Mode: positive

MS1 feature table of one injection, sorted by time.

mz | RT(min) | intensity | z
186.981 | 14.58 | 8.8e1 | -
223.990 | 14.58 | 6.6e1 | 1
468.378 | 14.58 | 4.3e1 | -
379.304 | 14.58 | 4.0e1 | -
182.964 | 14.59 | 9.1e1 | -
352.317 | 14.59 | 4.6e1 | -
479.441 | 14.59 | 3.7e1 | -
284.912 | 14.60 | 4.9e1 | -
572.460 | 14.60 | 5.5e1 | -
542.436 | 14.60 | 5.1e1 | -
408.355 | 14.60 | 4.8e1 | -
143.962 | 14.61 | 7.8e1 | -
556.439 | 14.61 | 4.5e1 | -
674.488 | 14.61 | 4.2e1 | -
530.464 | 14.61 | 4.1e1 | -
464.422 | 14.64 | 6.9e1 | -
724.386 | 14.64 | 4.4e1 | -
484.383 | 14.65 | 8.4e1 | -
186.979 | 14.65 | 6.6e1 | -
478.440 | 14.65 | 6.5e1 | -
494.461 | 14.65 | 4.2e1 | -
724.374 | 14.65 | 6.7e1 | -
529.436 | 14.65 | 5.9e1 | -
440.351 | 14.65 | 5.2e1 | -
450.402 | 14.65 | 4.8e1 | -
388.137 | 14.65 | 4.6e1 | -
656.327 | 14.65 | 4.0e1 | -
540.437 | 14.66 | 4.2e1 | -
580.569 | 14.66 | 4.0e1 | -
584.475 | 14.67 | 4.8e1 | -
504.452 | 14.67 | 4.6e1 | -
144.983 | 14.67 | 4.1e1 | -
394.351 | 14.67 | 4.1e1 | -
491.433 | 14.67 | 3.9e1 | -
485.384 | 14.67 | 3.7e1 | -
528.420 | 14.68 | 1.0e2 | -
466.439 | 14.68 | 7.8e1 | -
410.351 | 14.68 | 6.6e1 | -
570.461 | 14.69 | 1.1e2 | -
484.388 | 14.69 | 9.7e1 | -
438.391 | 14.69 | 8.7e1 | -
440.363 | 14.69 | 8.5e1 | -
379.308 | 14.69 | 4.4e1 | -
419.336 | 14.69 | 4.1e1 | -
520.481 | 14.69 | 4.0e1 | -
494.469 | 14.69 | 3.9e1 | -
479.436 | 14.69 | 3.9e1 | -
102.509 | 14.69 | 3.7e1 | -
490.436 | 14.70 | 5.6e1 | -
780.259 | 14.70 | 5.4e1 | 1
527.440 | 14.70 | 4.4e1 | -
367.625 | 14.70 | 4.4e1 | -
562.531 | 14.70 | 4.2e1 | -
566.548 | 14.70 | 3.9e1 | -
738.399 | 14.70 | 3.9e1 | -
721.376 | 14.71 | 9.1e1 | -
475.413 | 14.71 | 5.1e1 | -
659.299 | 14.71 | 4.1e1 | -
380.333 | 14.71 | 4.0e1 | -
426.404 | 14.71 | 4.3e1 | -
530.455 | 14.71 | 3.7e1 | -
636.306 | 14.72 | 8.7e1 | -
696.343 | 14.72 | 5.0e1 | -
453.419 | 14.72 | 4.9e1 | -
584.482 | 14.73 | 5.5e1 | -
366.323 | 14.73 | 5.1e1 | -
478.428 | 14.74 | 8.6e1 | -
141.985 | 14.74 | 7.3e1 | -
223.987 | 14.74 | 6.0e1 | -
467.439 | 14.74 | 4.1e1 | -
186.982 | 14.75 | 7.7e1 | -
354.330 | 14.75 | 6.1e1 | -
498.407 | 14.75 | 5.7e1 | -
284.910 | 14.75 | 5.2e1 | -
396.337 | 14.75 | 5.0e1 | -
578.560 | 14.75 | 4.1e1 | -
550.527 | 14.75 | 4.1e1 | -
149.956 | 14.75 | 4.0e1 | -
520.485 | 14.76 | 4.7e1 | -
284.914 | 14.77 | 5.5e1 | -
466.432 | 14.78 | 9.2e1 | -
145.958 | 14.78 | 4.2e1 | -
478.440 | 14.79 | 8.1e1 | -
422.379 | 14.79 | 4.4e1 | -
482.472 | 14.80 | 5.1e1 | -
443.345 | 14.80 | 5.0e1 | -
490.435 | 14.81 | 5.5e1 | -
552.537 | 14.81 | 4.5e1 | -
421.355 | 14.81 | 4.2e1 | -
536.506 | 14.81 | 4.1e1 | -
590.558 | 14.81 | 3.9e1 | -
538.528 | 14.81 | 3.9e1 | -
476.423 | 14.82 | 6.1e1 | -
615.499 | 14.82 | 5.3e1 | -
516.452 | 14.82 | 4.3e1 | -
566.561 | 14.82 | 4.1e1 | -
658.512 | 14.82 | 9.4e1 | -
524.507 | 14.82 | 4.5e1 | -
615.486 | 14.82 | 4.1e1 | -
485.390 | 14.83 | 5.1e1 | -
